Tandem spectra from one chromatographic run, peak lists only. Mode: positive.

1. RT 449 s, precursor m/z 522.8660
521.359 (32), 506.349 (47), 505.298 (39), 496.835 (50), 496.332 (83), 447.268 (47), 389.214 (58), 371.240 (34), 341.309 (70), 313.196 (31), 258.115 (32), 185.081 (61), 184.078 (1000), 175.138 (61), 131.075 (31), 125.003 (66), 117.096 (37), 104.112 (224)

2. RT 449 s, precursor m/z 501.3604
501.357 (1000), 499.376 (165), 499.330 (94), 468.312 (19), 467.816 (109), 467.312 (192), 230.121 (17), 175.135 (17), 132.080 (16), 131.076 (37), 117.096 (18), 103.081 (17), 87.052 (26)

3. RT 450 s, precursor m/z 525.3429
525.335 (1000), 506.363 (17), 505.306 (22), 496.835 (27), 496.332 (50), 489.326 (14), 447.254 (26), 389.220 (26), 341.308 (27), 331.175 (16), 313.200 (11), 184.078 (361), 131.075 (11), 125.004 (15), 117.097 (27), 117.060 (11), 104.113 (104), 86.102 (21)

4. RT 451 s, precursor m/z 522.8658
506.362 (73), 505.306 (68), 496.829 (51), 496.332 (226), 447.260 (61), 389.252 (59), 389.214 (53), 353.307 (60), 341.307 (76), 331.176 (44), 313.200 (54), 185.081 (101), 184.078 (1000), 175.136 (56), 125.005 (59), 117.097 (72), 104.112 (261), 99.084 (51)

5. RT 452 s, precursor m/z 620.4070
617.407 (78), 585.388 (300), 584.885 (601), 584.383 (1000), 584.329 (96), 540.003 (214), 475.998 (81), 371.218 (68), 353.206 (66), 233.176 (117), 189.117 (87), 175.135 (78), 165.096 (78), 133.090 (74), 131.075 (857), 117.095 (141), 103.081 (169), 99.087 (71)

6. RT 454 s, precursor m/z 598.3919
593.355 (76), 569.880 (81), 569.376 (137), 563.378 (385), 562.871 (568), 562.372 (1000), 477.267 (85), 462.273 (149), 279.238 (95), 255.158 (89), 233.181 (84), 175.137 (182), 147.068 (78), 133.092 (97), 131.076 (647), 117.095 (325), 103.081 (89), 103.042 (87)

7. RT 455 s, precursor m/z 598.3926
569.886 (284), 569.381 (401), 563.376 (335), 562.870 (638), 562.372 (967), 477.268 (260), 419.229 (319), 389.250 (203), 361.182 (287), 313.197 (177), 233.174 (183), 175.137 (577), 131.076 (543), 118.101 (215), 117.096 (1000), 108.090 (210), 103.045 (269), 99.086 (219)

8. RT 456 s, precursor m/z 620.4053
591.390 (368), 584.385 (769), 579.328 (264), 558.017 (260), 540.006 (667), 463.251 (396), 405.213 (314), 371.244 (239), 347.171 (446), 313.199 (220), 233.179 (292), 175.138 (569), 165.096 (293), 131.076 (361), 117.095 (1000), 115.080 (328), 108.091 (230), 103.044 (312)

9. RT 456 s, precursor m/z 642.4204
623.376 (243), 613.918 (220), 613.408 (427), 507.287 (217), 470.374 (280), 469.366 (551), 465.374 (339), 389.255 (305), 333.241 (401), 333.153 (359), 313.201 (219), 233.182 (305), 175.136 (702), 165.096 (747), 157.111 (240), 131.074 (407), 117.096 (1000), 103.044 (359)

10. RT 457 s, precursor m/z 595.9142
593.348 (219), 569.881 (208), 569.376 (376), 562.372 (202), 535.308 (212), 477.268 (327), 419.230 (178), 361.186 (297), 303.141 (183), 233.179 (228), 205.111 (169), 175.137 (648), 147.071 (156), 131.075 (173), 117.096 (1000), 103.044 (249), 99.086 (185), 87.049 (171)

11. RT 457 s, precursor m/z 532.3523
529.346 (25), 505.326 (27), 497.837 (54), 497.334 (206), 496.836 (493), 496.333 (1000), 487.325 (28), 461.272 (27), 447.294 (33), 403.232 (32), 389.258 (45), 345.188 (33), 331.208 (26), 259.142 (28), 201.101 (24), 175.135 (34), 131.075 (190), 117.096 (43)

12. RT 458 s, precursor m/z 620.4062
591.391 (312), 584.391 (268), 579.340 (302), 558.017 (253), 540.005 (408), 521.295 (507), 477.986 (277), 447.293 (289), 405.212 (444), 347.170 (294), 289.130 (246), 233.178 (326), 175.139 (821), 165.096 (1000), 157.110 (263), 131.075 (347), 117.096 (925), 103.044 (584)

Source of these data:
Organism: Mus musculus
Acquired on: impact
Study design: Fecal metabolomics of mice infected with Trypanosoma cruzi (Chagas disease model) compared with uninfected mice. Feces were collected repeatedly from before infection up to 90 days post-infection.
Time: day 28 post-infection
Infection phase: post
Extract: 50% methanol
Treatment: uninfected control
Health: healthy
Method: LC-MS C18 positive ESI, maXis Impact
Material: feces
Latitude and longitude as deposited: 32.84 N, 117.26 W
